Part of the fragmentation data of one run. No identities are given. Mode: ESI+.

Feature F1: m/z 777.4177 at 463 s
(709.3813,100)
(777.4219,78)
(710.3665,18)
(693.3774,8)
(709.5167,7)
(711.3747,5)
(397.3925,4)
(709.5865,3)
(302.8963,3)
(348.7150,3)
(214.9073,3)
(416.2288,3)
(700.6835,2)
(497.5488,2)
(481.3598,2)
(732.3237,2)
(428.2985,2)
(261.8624,2)
(699.3312,2)
(119.9180,2)
(190.0371,2)
(377.8279,2)

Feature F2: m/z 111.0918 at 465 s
(96.0663,100)
(56.0515,60)
(81.0422,57)
(111.0880,56)
(68.0490,22)
(74.9170,20)
(83.0622,15)
(54.0321,14)
(70.0660,10)
(95.0623,9)
(54.0551,5)
(61.9400,5)

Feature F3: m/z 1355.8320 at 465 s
(709.3750,100)
(832.5535,42)
(797.6469,41)
(800.1599,41)
(1037.3593,32)
(813.6290,30)
(79.9888,28)
(54.0265,26)
(391.9737,25)
(800.2157,25)
(813.5629,22)
(801.3374,18)
(1190.8418,18)
(395.7907,18)
(708.6585,18)
(742.2061,17)
(802.0374,16)
(760.7128,16)
(853.1572,15)
(261.1656,15)
(1098.9246,15)
(201.0667,15)

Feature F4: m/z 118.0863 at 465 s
(58.0668,100)
(118.0824,51)
(106.8806,16)
(114.9465,9)

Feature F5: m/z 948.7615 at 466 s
(534.5211,100)
(776.7552,49)
(794.7633,11)
(552.5249,10)
(535.5237,6)
(777.7285,5)
(777.0223,4)
(620.9425,3)
(553.5175,3)
(289.2056,3)
(688.5104,3)
(535.3422,2)
(652.1743,2)
(777.9069,2)
(326.3063,2)
(169.1982,2)
(467.6613,2)
(534.7310,2)
(534.9192,2)
(777.3744,2)
(285.1386,2)
(553.5645,2)

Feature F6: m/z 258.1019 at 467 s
(106.0642,100)
(80.0476,18)
(128.0323,13)
(186.0552,13)
(168.0457,12)
(240.0911,11)
(218.1097,10)
(184.0887,7)
(186.9952,6)
(191.0919,5)
(93.0542,5)
(92.0578,5)
(80.0698,4)
(106.1257,4)
(186.0943,3)
(134.9853,3)
(205.1795,3)
(222.9823,3)
(233.1473,3)

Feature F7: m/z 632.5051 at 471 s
(232.1347,100)
(632.5011,49)
(204.1051,12)
(617.4906,10)
(233.1337,7)
(232.2114,6)
(177.0928,4)
(401.6873,3)
(151.0741,3)
(616.4738,3)
(199.0766,3)
(289.2097,3)
(577.8485,3)
(41.9264,2)
(298.1047,2)
(378.1209,2)
(527.0711,2)
(359.8939,2)
(380.2576,2)
(57.9527,2)
(607.5278,2)
(70.8769,2)

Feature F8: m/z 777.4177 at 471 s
(777.4129,100)
(709.3842,80)
(534.5303,35)
(129.0658,13)
(69.0417,13)
(695.1175,9)
(223.0766,9)
(89.0573,8)
(709.4893,7)
(85.0003,7)
(342.3835,7)
(447.4306,6)
(702.9363,6)
(89.0757,6)
(739.0245,5)
(441.1852,5)
(573.1190,5)
(274.3045,5)
(531.5267,5)
(113.8778,5)
(686.8417,5)
(72.9417,5)

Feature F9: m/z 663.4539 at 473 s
(607.3936,100)
(495.2672,93)
(551.3299,75)
(663.4576,68)
(439.1956,32)
(383.1421,13)
(148.9672,12)
(607.4998,12)
(495.9992,11)
(350.3044,11)
(360.8126,10)
(551.4686,10)
(553.1179,10)
(642.0054,9)
(496.2728,8)
(496.0891,7)
(293.8383,7)
(156.9104,7)
(592.1852,7)
(135.0378,7)
(607.6038,7)
(289.8155,6)

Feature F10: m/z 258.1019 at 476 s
(106.0627,100)
(240.1089,29)
(133.0159,25)
(186.0571,19)
(150.0323,13)
(168.0455,10)
(93.0540,10)
(138.0725,9)
(42.0360,6)
(242.0893,6)
(199.7901,5)
(221.8136,4)
(157.9697,4)
(107.0921,4)
(42.0542,4)
(138.1232,4)
(184.8178,4)
(188.8454,3)

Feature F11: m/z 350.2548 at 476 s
(115.0906,100)
(87.0598,75)
(171.1172,49)
(89.0613,47)
(59.0318,26)
(89.0368,26)
(332.1258,21)
(89.0886,13)
(117.0758,10)
(305.1110,9)
(117.9290,8)
(237.7451,7)
(208.8616,7)
(124.8588,6)
(144.1311,6)
(124.9212,6)
(147.1031,6)
(299.7575,6)
(202.7727,5)
(290.9172,5)
(161.0458,5)
(217.9832,5)

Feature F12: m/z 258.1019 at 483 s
(106.0658,100)
(240.0838,22)
(151.0292,7)
(58.0634,6)
(133.0282,4)
(141.8527,4)
(93.0579,4)
(186.0534,4)
(141.8836,4)
(222.0876,3)
(107.0691,3)
(43.0535,3)
(163.0567,3)
(58.9054,3)
(137.0270,3)
(172.9503,3)
(44.0726,2)

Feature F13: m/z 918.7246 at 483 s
(918.7246,100)
(619.4205,4)
(681.4494,3)
(869.0185,3)
(578.7924,3)
(595.8679,2)
(797.4265,2)
(416.4755,2)
(620.0849,2)
(393.7672,2)
(377.1721,2)
(772.1951,2)
(566.0010,2)
(428.8408,2)
(528.4310,2)
(597.4650,2)
(828.1115,2)
(611.8026,2)
(769.4681,2)
(220.9359,2)
(714.6528,2)
(670.9855,2)

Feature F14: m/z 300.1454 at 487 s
(300.1469,100)
(106.0657,55)
(93.0620,28)
(80.0494,8)
(144.1603,5)
(93.0934,5)
(106.1161,5)
(192.1684,5)
(282.1238,5)
(180.0330,5)
(164.9106,4)
(177.1302,4)
(251.2010,3)
(203.1870,3)
(169.9420,3)
(177.8206,3)
(274.7435,2)
(160.8890,2)
(296.6805,2)

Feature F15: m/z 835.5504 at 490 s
(557.2460,100)
(835.5453,98)
(486.8494,11)
(385.2796,9)
(557.3831,9)
(172.1141,8)
(557.4829,7)
(267.9392,6)
(576.2869,5)
(231.2828,5)
(368.6638,5)
(539.2374,5)
(348.7897,5)
(366.8794,5)
(700.8347,4)
(462.0747,4)
(63.9422,4)
(435.5007,4)
(84.1185,4)
(347.2663,4)
(205.2589,4)
(702.7520,4)

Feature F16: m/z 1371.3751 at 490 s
(373.0937,100)
(281.0522,83)
(355.0667,68)
(429.0792,65)
(447.1118,54)
(431.0804,51)
(371.0928,47)
(342.0055,44)
(430.0773,42)
(372.1025,38)
(725.1443,35)
(503.0954,33)
(356.0612,32)
(505.0962,27)
(283.0295,26)
(73.0435,24)
(244.9269,24)
(387.3271,23)
(445.1077,22)
(446.0932,21)
(578.1229,20)
(297.1059,19)

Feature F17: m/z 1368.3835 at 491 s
(371.1035,100)
(445.1200,36)
(429.0895,27)
(503.0970,22)
(297.0773,19)
(519.1416,16)
(389.1126,15)
(295.1073,14)
(342.4199,14)
(355.0706,13)
(741.1914,12)
(1021.5963,11)
(429.1428,10)
(504.0970,9)
(369.1143,8)
(488.5079,7)
(426.7613,7)
(221.0820,6)
(446.8181,6)
(429.8403,6)
(1096.1844,6)
(371.2094,5)

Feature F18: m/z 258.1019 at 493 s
(106.0640,100)
(258.1020,80)
(186.0542,59)
(107.0697,38)
(59.0591,37)
(93.0586,33)
(168.0488,22)
(187.0519,18)
(55.0498,17)
(240.0865,14)
(242.0699,14)
(91.0602,14)
(106.1006,14)
(198.0560,12)
(106.1313,8)
(107.1038,8)
(57.0422,7)
(155.0123,7)
(122.0743,6)
(59.0861,6)
(217.2039,6)

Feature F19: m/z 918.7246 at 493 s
(918.7360,100)
(630.4073,61)
(317.2096,16)
(638.4501,15)
(630.4886,10)
(199.9201,9)
(532.4790,7)
(121.0991,7)
(283.2761,5)
(805.4893,5)
(630.6423,5)
(669.8775,4)
(305.2201,4)
(582.1385,4)
(745.4058,4)
(343.2235,4)
(807.9869,4)
(314.3286,4)
(650.7936,3)
(815.9230,3)
(735.2313,3)
(146.8453,3)

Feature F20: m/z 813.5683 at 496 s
(813.5674,100)
(535.2494,10)
(534.2537,6)
(59.0603,5)
(519.2784,5)
(482.8081,4)
(540.7356,3)
(793.8546,3)
(489.2303,2)
(321.1604,2)
(169.9643,2)
(460.1379,2)
(470.2965,2)
(418.5054,2)
(263.8000,2)
(540.7805,2)
(178.0868,2)
(411.4381,2)
(531.3522,2)
(625.7766,2)
(49.9869,2)
(482.8720,2)

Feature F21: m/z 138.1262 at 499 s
(93.0686,100)
(91.0550,74)
(42.0369,67)
(81.0658,66)
(53.0337,61)
(109.0786,37)
(108.0760,36)
(103.0508,23)
(77.0404,21)
(96.0926,18)
(109.1178,15)
(83.0612,15)
(115.0637,13)
(42.0690,12)
(113.0772,12)
(101.0071,11)

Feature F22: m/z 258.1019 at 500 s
(106.0657,100)
(258.0998,57)
(240.0868,21)
(45.0141,18)
(106.1005,15)
(93.0510,13)
(186.0551,12)
(108.0755,7)
(240.1257,6)
(133.0127,6)
(117.9290,5)
(92.0477,4)
(194.0524,4)
(80.0745,4)
(55.0525,3)
(194.8011,3)
(220.2535,3)
(101.9657,3)
(197.0624,3)

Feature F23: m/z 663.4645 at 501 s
(551.3344,100)
(495.2679,70)
(607.3802,54)
(93.0639,45)
(439.2056,32)
(268.2334,23)
(153.0326,20)
(552.3417,17)
(230.9685,16)
(608.2707,13)
(310.3194,11)
(663.4547,11)
(608.9222,10)
(230.9957,10)
(570.4842,10)
(91.0292,9)
(191.1655,9)
(254.0579,8)
(480.9943,8)
(465.9477,8)
(547.4805,8)
(289.7988,7)

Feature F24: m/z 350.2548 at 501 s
(87.0597,100)
(115.0916,94)
(117.0730,82)
(89.0644,29)
(142.8176,23)
(307.1514,23)
(152.0760,18)
(56.0490,14)
(115.9520,10)
(103.0533,10)
(115.0517,10)
(45.0316,9)
(232.1604,9)
(180.9040,8)
(320.7251,8)
(133.1108,8)
(85.0478,7)
(141.9245,7)
(54.9662,7)
(110.8511,7)
(110.9302,7)
(56.9468,7)

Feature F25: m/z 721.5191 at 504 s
(59.0595,100)
(397.2803,13)
(663.4457,11)
(594.5217,7)
(663.4888,7)
(575.6240,6)
(602.4042,5)
(549.3583,5)
(430.3797,5)
(45.0450,5)
(289.9224,5)
(671.6407,4)
(681.0993,4)
(590.8946,4)
(371.8687,4)
(245.9479,4)
(555.3844,3)
(397.3925,3)
(615.2213,3)
(73.0351,3)
(267.2438,3)
(369.3372,3)

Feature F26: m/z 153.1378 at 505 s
(153.1351,100)
(83.0620,45)
(96.0635,43)
(54.0329,34)
(56.0531,29)
(81.0487,16)
(135.8593,12)
(140.0352,12)
(109.9461,11)

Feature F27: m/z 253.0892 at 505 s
(42.0345,100)
(43.0551,90)
(177.0936,40)
(41.0395,39)
(116.9632,39)
(59.0618,18)
(195.0381,16)
(107.0266,15)
(42.0570,13)
(175.1172,13)
(88.9361,10)
(219.2049,10)
(91.9962,10)
(179.1380,9)
(215.0582,8)

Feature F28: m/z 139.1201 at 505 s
(95.0715,100)
(56.0542,90)
(69.0423,56)
(96.0718,48)
(43.0184,36)
(93.0742,23)

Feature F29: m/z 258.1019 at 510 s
(106.0644,100)
(186.0560,46)
(93.0598,41)
(132.0235,18)
(108.0781,17)
(186.0918,11)
(135.0364,11)
(168.0515,11)
(240.1036,10)
(133.0092,10)
(202.0928,8)
(106.9856,7)
(53.0337,6)
(59.0588,6)
(156.1906,5)
(239.2742,5)
(135.0728,5)
(222.1240,5)
(141.9881,4)
(232.1393,4)
(238.1374,4)

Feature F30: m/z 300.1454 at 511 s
(106.0657,100)
(300.1452,99)
(252.0842,13)
(135.0253,8)
(214.0406,7)
(282.1451,7)
(236.0969,7)
(80.0490,6)
(159.0588,6)
(147.0284,4)
(106.1345,4)
(89.0604,3)
(180.0924,3)
(94.0586,3)
(228.1111,3)
(270.0833,3)
(43.0232,3)
(229.1147,3)
(253.8658,2)
(93.9294,2)
(222.2174,2)
(141.9111,2)

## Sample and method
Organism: Mus musculus
Sample: method: Q-TOF positive mode, MS/MS, CSH column
Data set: Metabolomics Workbench ST000321 - GNPS - Effects of LGG on current drinkers gut metabolism
Repository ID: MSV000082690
